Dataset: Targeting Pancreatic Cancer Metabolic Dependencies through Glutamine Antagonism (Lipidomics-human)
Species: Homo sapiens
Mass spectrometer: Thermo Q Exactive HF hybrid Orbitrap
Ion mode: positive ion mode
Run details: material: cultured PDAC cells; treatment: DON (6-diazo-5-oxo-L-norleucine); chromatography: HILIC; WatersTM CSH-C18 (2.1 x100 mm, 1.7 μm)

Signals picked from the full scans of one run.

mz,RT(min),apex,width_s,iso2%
100.040,11.67,2.7e4,14,-
157.061,11.67,2.6e4,23,-
77.745,11.69,1.8e5,11,-
568.184,11.69,1.4e5,16,-
84.059,11.69,1.4e5,12,-
77.779,11.69,1.3e5,7,-
190.107,11.69,1.1e5,60,-
140.011,11.69,9.0e4,26,-
70.030,11.69,6.9e4,14,-
77.722,11.69,6.7e4,24,-
98.024,11.69,5.8e4,15,-
255.028,11.69,5.6e4,12,-
249.016,11.69,5.5e4,20,-
77.773,11.69,5.4e4,15,-
353.095,11.69,5.4e4,16,-
283.175,11.69,4.2e4,74,-
77.790,11.69,4.1e4,25,-
77.780,11.71,1.3e5,16,-
183.529,11.71,1.2e5,18,-
264.047,11.71,1.1e5,25,-
184.620,11.71,1.1e5,12,-
121.450,11.71,9.5e4,20,-
369.073,11.71,7.4e4,8,-
221.113,11.71,6.1e4,12,-
71.074,11.71,6.0e4,18,-
77.756,11.71,5.4e4,20,-
183.896,11.71,5.3e4,9,-
485.810,11.71,5.1e4,8,-
125.082,11.71,4.8e4,12,-
272.171,11.71,4.3e4,29,-
165.070,11.71,4.0e4,23,-
609.079,11.71,3.0e4,9,-
80.973,11.71,2.8e4,11,-
130.966,11.71,2.7e4,12,-
121.460,11.71,2.3e4,20,-
124.042,11.74,1.9e5,4,-
121.518,11.74,1.5e5,8,-
77.769,11.74,1.5e5,11,-
121.494,11.74,1.3e5,5,-
230.186,11.74,1.3e5,15,-
